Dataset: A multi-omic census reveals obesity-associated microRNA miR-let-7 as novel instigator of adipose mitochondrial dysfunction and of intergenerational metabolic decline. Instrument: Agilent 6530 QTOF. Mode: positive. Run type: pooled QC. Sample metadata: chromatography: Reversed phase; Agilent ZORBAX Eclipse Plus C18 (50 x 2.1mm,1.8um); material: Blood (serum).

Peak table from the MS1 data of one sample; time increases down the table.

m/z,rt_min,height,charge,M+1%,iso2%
417.294,8.88,1.5e3,-,-,-
766.519,8.88,8.6e2,-,-,-
349.233,8.89,7.4e2,-,-,-
352.339,8.89,7.3e2,-,-,-
923.002,8.90,1.0e3,-,-,-
810.542,8.90,8.6e2,-,-,-
716.541,8.90,7.1e2,-,-,-
228.267,8.90,3.4e3,-,-,-
422.318,8.91,1.3e3,-,-,-
294.176,8.91,1.0e3,-,-,-
276.163,8.91,9.8e2,-,-,-
838.830,8.91,7.8e2,-,-,-
391.279,8.91,1.1e3,-,-,-
182.189,8.91,1.1e3,-,-,-
103.128,8.91,8.9e2,-,-,-
145.079,8.92,1.9e3,-,-,-
405.296,8.92,1.4e3,1,42,-
352.333,8.92,8.9e2,-,-,-
957.671,8.92,7.3e2,-,-,-
100.184,8.92,7.6e2,-,-,-
403.236,8.92,7.3e2,-,-,-
100.155,8.93,1.5e3,-,-,-
672.516,8.93,1.1e3,1,42,-
628.494,8.94,1.1e3,1,46,-
195.124,8.94,8.6e2,-,-,-
447.346,8.94,1.9e3,-,-,-
422.323,8.95,1.5e3,-,-,-
147.982,8.95,1.5e3,-,-,-
178.121,8.95,1.2e3,-,-,-
158.153,8.95,1.0e3,-,-,-
352.341,8.95,8.5e2,-,-,-
368.427,8.95,7.3e2,-,-,-
114.069,8.96,9.4e2,-,-,-
426.310,8.96,9.1e2,-,-,-
678.476,8.96,7.8e2,-,-,-
393.294,8.96,7.8e2,-,-,-
514.873,8.96,7.1e2,-,-,-
340.360,8.96,1.9e3,-,-,-
480.232,8.96,1.5e3,1,41,-
566.891,8.96,1.4e3,-,-,-
458.283,8.96,1.3e3,-,-,-
634.872,8.96,1.2e3,-,-,-
628.500,8.96,1.1e3,-,-,-
702.856,8.96,1.0e3,-,-,-
448.348,8.96,8.8e2,-,-,-
217.103,8.97,1.8e3,-,-,-
362.921,8.97,1.8e3,-,-,-
417.299,8.97,1.6e3,-,-,-
566.883,8.97,1.5e3,-,-,-
584.472,8.97,1.4e3,1,44,-
468.407,8.97,8.1e2,-,-,-
459.270,8.97,7.9e2,-,-,-
859.606,8.97,3.9e3,1,58,27
455.308,8.97,2.1e3,-,-,-
498.896,8.97,1.5e3,-,-,-
485.190,8.97,1.5e3,-,-,-
983.711,8.97,9.5e2,-,-,-
997.693,8.97,8.1e2,-,-,-
873.623,8.97,7.4e2,-,-,-
498.902,8.98,1.4e3,-,-,-
261.131,8.98,1.2e3,-,-,-
722.493,8.98,8.5e2,-,-,-
540.443,8.99,1.6e3,1,43,-
294.939,8.99,9.8e2,-,-,-
501.167,8.99,9.1e2,-,-,-
257.301,8.99,8.5e2,-,-,-
999.695,8.99,7.4e2,-,-,-
685.430,8.99,7.3e2,-,-,-
430.910,8.99,1.9e3,-,-,-
405.300,8.99,1.4e3,-,-,-
435.337,8.99,9.7e2,-,-,-
501.160,8.99,9.7e2,-,-,-
999.684,8.99,8.7e2,-,-,-
229.271,9.00,7.8e2,-,-,-
922.007,9.01,4.0e3,-,-,-
408.370,9.01,1.9e3,-,-,-
501.372,9.01,1.2e3,1,46,-
293.172,9.01,3.3e3,-,-,-
496.419,9.01,2.0e3,-,-,-
369.298,9.01,1.8e3,-,-,-
405.292,9.01,1.6e3,-,-,-
943.985,9.01,1.4e3,-,-,-
342.369,9.01,1.4e3,-,-,-
364.343,9.01,1.4e3,-,-,-
426.316,9.01,8.5e2,-,-,-
413.320,9.02,2.4e3,1,26,-
227.122,9.02,1.7e3,-,-,-
304.298,9.02,9.1e2,-,-,-
195.120,9.02,8.5e2,-,-,-
347.311,9.02,8.1e2,-,-,-
385.281,9.02,7.3e2,-,-,-
452.395,9.02,2.1e3,-,-,-
145.114,9.02,1.2e3,-,-,-
135.002,9.02,1.1e3,-,-,-
634.867,9.02,1.0e3,-,-,-
446.883,9.02,7.9e2,-,-,-
352.339,9.03,8.2e2,-,-,-
256.300,9.03,3.8e3,-,-,-
447.342,9.03,2.0e3,-,-,-
145.076,9.04,2.1e3,-,-,-
406.200,9.04,1.6e3,1,42,-
103.130,9.04,1.1e3,-,-,-
899.442,9.04,1.0e3,-,-,-
501.157,9.04,9.5e2,-,-,-
271.148,9.04,7.4e2,-,-,-
455.303,9.04,1.7e3,-,-,-
417.293,9.04,1.7e3,-,-,-
104.106,9.04,1.3e3,-,-,-
480.229,9.04,1.2e3,-,-,-
147.077,9.04,1.0e3,-,-,-
124.084,9.04,7.9e2,-,-,-
362.921,9.05,1.4e3,-,-,-
458.274,9.05,1.4e3,-,-,-
426.306,9.05,8.8e2,-,-,-
352.337,9.05,7.5e2,-,-,-
229.268,9.05,7.0e2,-,-,-
634.872,9.06,9.5e2,-,-,-
121.136,9.06,1.2e3,-,-,-
899.422,9.06,9.3e2,-,-,-
256.296,9.07,3.9e3,-,-,-
663.445,9.07,1.2e3,-,-,-
997.679,9.07,8.5e2,-,-,-
263.076,9.07,8.5e2,-,-,-
943.978,9.07,1.4e3,1,24,-
368.419,9.07,7.1e2,-,-,-
150.028,9.08,9.1e2,-,-,-
261.135,9.08,9.0e2,-,-,-
1011.661,9.08,7.6e2,-,-,-
448.342,9.08,7.5e2,-,-,-
702.869,9.08,9.5e2,-,-,-
257.305,9.08,8.8e2,-,-,-
859.595,9.09,3.0e3,-,-,-
217.105,9.09,1.3e3,-,-,-
391.278,9.09,1.2e3,-,-,-
485.191,9.09,1.1e3,-,-,-
100.184,9.09,7.7e2,-,-,-
340.356,9.09,1.8e3,-,-,-
422.323,9.09,1.5e3,-,-,-
1013.663,9.10,9.2e2,-,-,-
134.999,9.10,1.0e3,-,-,-
435.333,9.10,8.2e2,-,-,-
178.124,9.10,7.2e2,-,-,-
362.921,9.11,1.5e3,-,-,-
997.693,9.11,1.1e3,-,-,-
228.267,9.12,3.9e3,-,-,-
256.296,9.12,3.8e3,1,22,-
121.140,9.12,1.1e3,-,-,-
459.270,9.12,8.9e2,-,-,-
100.155,9.12,1.3e3,-,-,-
406.201,9.13,1.8e3,-,-,-
480.228,9.13,1.3e3,-,-,-
195.120,9.13,8.0e2,-,-,-
1014.664,9.13,7.4e2,-,-,-
663.456,9.13,1.2e3,-,-,-
229.274,9.13,7.3e2,-,-,-
430.915,9.14,1.7e3,-,-,-
122.094,9.14,1.1e3,-,-,-
702.857,9.14,1.0e3,-,-,-
443.306,9.14,1.5e3,-,-,-
182.189,9.14,1.2e3,-,-,-
391.281,9.14,1.2e3,-,-,-
284.326,9.14,7.2e2,-,-,-
417.294,9.15,1.5e3,-,-,-
327.194,9.15,9.2e2,-,-,-
766.530,9.15,8.4e2,-,-,-
957.677,9.15,7.8e2,-,-,-
434.329,9.15,3.6e3,-,-,-
422.318,9.15,1.2e3,-,-,-
327.189,9.15,1.1e3,-,-,-
261.132,9.15,1.1e3,-,-,-
393.291,9.15,7.5e2,-,-,-
178.120,9.15,7.1e2,-,-,-
352.333,9.16,8.8e2,-,-,-
276.166,9.16,8.4e2,-,-,-
456.304,9.16,7.9e2,-,-,-
426.307,9.16,7.4e2,-,-,-
838.834,9.16,7.2e2,-,-,-
685.433,9.16,7.1e2,-,-,-
943.980,9.17,1.5e3,-,-,-
242.924,9.17,1.1e3,-,-,-
501.166,9.17,1.1e3,-,-,-
722.508,9.17,7.6e2,-,-,-
271.149,9.17,7.5e2,-,-,-
342.370,9.17,1.2e3,-,-,-
229.272,9.17,8.0e2,-,-,-
217.104,9.18,1.4e3,-,-,-
434.335,9.19,3.6e3,-,-,-
485.188,9.19,1.1e3,-,-,-
257.300,9.19,8.8e2,-,-,-
678.478,9.19,8.2e2,-,-,-
362.924,9.19,1.8e3,-,-,-
294.177,9.19,7.6e2,-,-,-
184.984,9.20,1.1e3,-,-,-
114.065,9.20,1.1e3,-,-,-
923.006,9.20,1.0e3,-,-,-
770.842,9.20,9.0e2,-,-,-
455.302,9.21,2.0e3,-,-,-
331.202,9.22,7.3e2,-,-,-
998.690,9.22,8.9e2,-,-,-
722.500,9.23,8.3e2,-,-,-
685.429,9.23,7.1e2,-,-,-
340.354,9.23,1.7e3,-,-,-
391.279,9.23,1.2e3,-,-,-
294.939,9.23,8.9e2,-,-,-
446.876,9.23,7.8e2,-,-,-
406.198,9.24,1.8e3,-,-,-
634.870,9.24,1.2e3,-,-,-
242.921,9.24,1.0e3,-,-,-
941.694,9.24,9.3e2,-,-,-
471.282,9.24,8.1e2,-,-,-
915.410,9.24,7.8e2,-,-,-
304.295,9.24,7.8e2,-,-,-
327.377,9.24,3.2e3,-,-,-
273.167,9.24,7.2e2,-,-,-
447.340,9.25,2.0e3,-,-,-
443.298,9.25,1.8e3,-,-,-
422.324,9.25,1.4e3,-,-,-
342.368,9.25,1.4e3,-,-,-
664.453,9.25,8.6e2,-,-,-
455.309,9.26,2.0e3,-,-,-
158.963,9.26,1.6e3,-,-,-
1013.661,9.26,9.7e2,-,-,-
957.671,9.26,8.0e2,1,66,-
999.673,9.26,8.2e2,-,-,-
983.712,9.26,7.2e2,-,-,-
922.000,9.27,3.4e3,-,-,-
459.268,9.27,1.0e3,-,-,-
702.852,9.27,9.2e2,-,-,-
273.162,9.28,1.0e3,-,-,-
352.338,9.28,9.9e2,-,-,-
360.339,9.28,7.8e2,-,-,-
430.910,9.28,1.8e3,-,-,-
227.124,9.28,1.7e3,-,-,-
217.104,9.28,1.3e3,-,-,-
899.430,9.28,1.2e3,-,-,-
242.925,9.28,1.1e3,-,-,-
456.307,9.28,8.2e2,-,-,-
906.813,9.29,8.6e2,-,-,-
471.279,9.29,8.1e2,-,-,-
122.050,9.29,1.5e3,-,-,-
498.894,9.29,1.4e3,-,-,-
447.345,9.30,1.6e3,-,-,-
147.982,9.30,1.3e3,-,-,-
582.857,9.30,7.2e2,-,-,-
340.358,9.31,1.6e3,-,-,-
294.935,9.31,1.1e3,-,-,-
999.686,9.31,7.7e2,-,-,-
256.296,9.31,3.5e3,1,26,-
114.064,9.31,8.9e2,-,-,-
501.161,9.32,1.2e3,-,-,-
342.368,9.32,1.0e3,-,-,-
859.595,9.33,3.2e3,-,-,-
242.922,9.33,1.3e3,-,-,-
229.270,9.33,7.3e2,-,-,-
360.334,9.33,7.1e2,-,-,-
124.085,9.34,7.1e2,-,-,-
60.045,9.34,1.7e3,-,-,-
122.093,9.34,1.3e3,-,-,-
294.939,9.34,1.0e3,-,-,-
997.694,9.34,1.0e3,-,-,-
368.418,9.35,7.0e2,-,-,-
957.667,9.35,8.8e2,-,-,-
182.189,9.35,8.2e2,-,-,-
446.883,9.35,7.5e2,-,-,-
900.433,9.35,7.5e2,-,-,-
242.927,9.36,1.3e3,-,-,-
150.026,9.36,8.1e2,-,-,-
900.446,9.36,7.3e2,-,-,-
64.081,9.36,1.1e3,-,-,-
145.984,9.37,2.6e3,-,-,-
327.189,9.37,7.8e2,-,-,-
293.172,9.38,2.8e3,-,-,-
899.430,9.38,1.2e3,-,-,-
480.231,9.38,1.1e3,-,-,-
459.275,9.38,1.1e3,-,-,-
422.318,9.38,9.6e2,-,-,-
915.413,9.39,1.3e3,1,40,-
923.004,9.39,1.1e3,-,-,-
447.342,9.39,1.6e3,-,-,-
65.018,9.39,1.3e3,-,-,-
178.121,9.39,1.1e3,-,-,-
1013.653,9.39,1.0e3,-,-,-
145.076,9.40,1.9e3,-,-,-
943.990,9.40,1.4e3,1,29,-
501.162,9.40,1.3e3,1,35,-
378.894,9.41,8.2e2,-,-,-
485.197,9.41,8.2e2,-,-,-
271.150,9.41,7.3e2,-,-,-
104.107,9.41,2.5e3,-,-,-
327.382,9.42,1.7e3,-,-,-
178.123,9.42,1.5e3,-,-,-
766.533,9.42,8.7e2,-,-,-
158.154,9.42,7.0e2,-,-,-
405.302,9.42,8.6e2,-,-,-
195.123,9.42,8.2e2,-,-,-
514.877,9.42,8.0e2,-,-,-
434.335,9.43,2.4e3,-,-,-
147.077,9.43,1.0e3,-,-,-
503.160,9.43,7.6e2,-,-,-
223.991,9.43,7.6e2,-,-,-
685.438,9.43,7.4e2,-,-,-
1013.671,9.44,1.1e3,-,-,-
276.167,9.44,8.8e2,-,-,-
368.420,9.44,7.5e2,-,-,-
124.086,9.44,7.1e2,-,-,-
406.201,9.45,1.1e3,-,-,-
957.673,9.45,9.1e2,-,-,-
999.692,9.45,8.3e2,1,54,-
722.503,9.45,7.2e2,-,-,-
480.234,9.45,9.2e2,-,-,-
455.300,9.46,1.4e3,-,-,-
485.191,9.46,1.0e3,-,-,-
443.305,9.46,1.4e3,-,-,-
227.123,9.46,1.2e3,-,-,-
459.276,9.46,1.1e3,-,-,-
306.895,9.46,1.1e3,-,-,-
226.954,9.47,1.3e3,-,-,-
114.067,9.47,9.8e2,-,-,-
405.298,9.47,9.4e2,-,-,-
140.068,9.47,7.4e2,-,-,-
1014.677,9.47,7.3e2,-,-,-
280.148,9.47,8.4e2,-,-,-
145.165,9.48,9.0e2,-,-,-
279.149,9.49,1.7e3,-,-,-
899.443,9.49,1.1e3,1,54,-
340.358,9.49,7.3e2,-,-,-
65.019,9.49,9.0e2,-,-,-
126.963,9.50,8.6e2,-,-,-
279.151,9.50,2.2e3,-,-,-
143.028,9.50,2.0e3,-,-,-
190.977,9.50,1.3e3,-,-,-
143.032,9.51,2.3e3,-,-,-
114.955,9.51,1.1e3,-,-,-
346.129,9.51,9.0e2,-,-,-
100.959,9.51,3.0e3,-,-,-
458.277,9.51,2.8e3,-,-,-
139.987,9.51,1.7e3,-,-,-
279.649,9.51,9.4e2,-,-,-
471.283,9.51,7.9e2,-,-,-
70.992,9.52,1.7e3,-,-,-
92.006,9.52,1.9e3,-,-,-
126.960,9.52,1.4e3,-,-,-
227.125,9.52,1.3e3,-,-,-
211.947,9.52,1.1e3,-,-,-
521.237,9.52,1.1e3,-,-,-
187.132,9.52,1.0e3,-,-,-
106.083,9.52,9.2e2,-,-,-
106.048,9.52,7.5e2,-,-,-
142.991,9.53,4.1e3,-,-,-
112.018,9.53,2.6e3,-,-,-
147.952,9.53,1.9e3,-,-,-
141.989,9.53,1.4e3,-,-,-
86.947,9.53,9.1e2,-,-,-
69.995,9.53,3.8e3,-,-,-
124.964,9.53,3.3e3,-,-,-
91.008,9.53,3.2e3,-,-,-
92.504,9.53,2.2e3,-,-,-
85.941,9.53,1.8e3,-,-,-
190.981,9.53,1.3e3,-,-,-
447.344,9.53,8.3e2,-,-,-
252.858,9.55,9.3e2,-,-,-
523.241,9.55,7.6e2,-,-,-
291.890,9.55,4.1e3,-,-,-
60.045,9.55,2.7e3,-,-,-
318.850,9.55,7.9e2,-,-,-
147.111,9.55,7.2e2,-,-,-
293.889,9.56,2.6e3,-,-,-
352.339,9.56,1.1e3,-,-,-
169.043,9.56,7.0e2,-,-,-
232.893,9.56,1.8e3,-,-,-
257.941,9.56,1.3e3,-,-,-
295.883,9.56,1.2e3,-,-,-
217.104,9.56,1.1e3,-,-,-
128.018,9.56,9.6e2,-,-,-
270.161,9.56,7.4e2,-,-,-
223.990,9.57,3.1e3,-,-,-
250.862,9.57,1.1e3,-,-,-
332.916,9.57,1.1e3,-,-,-
147.980,9.57,1.0e3,-,-,-
169.047,9.57,1.0e3,-,-,-
421.846,9.57,9.5e2,-,-,-
153.031,9.57,8.0e2,-,-,-
224.989,9.57,7.7e2,-,-,-
121.139,9.57,1.3e3,-,-,-
257.938,9.58,1.2e3,-,-,-
275.167,9.58,1.0e3,-,-,-
147.952,9.58,8.6e2,-,-,-
173.079,9.58,7.7e2,-,-,-
273.918,9.58,3.0e3,-,-,-
151.035,9.58,2.8e3,-,-,-
232.890,9.58,1.9e3,-,-,-
275.912,9.58,1.6e3,-,-,-
138.978,9.59,1.1e3,-,-,-
152.947,9.59,1.1e3,-,-,-
239.968,9.59,8.6e2,-,-,-
234.887,9.59,7.9e2,-,-,-
259.933,9.59,7.0e2,-,-,-
255.945,9.60,1.8e3,-,-,-
110.010,9.60,3.1e3,-,-,-
82.022,9.60,8.7e2,-,-,-
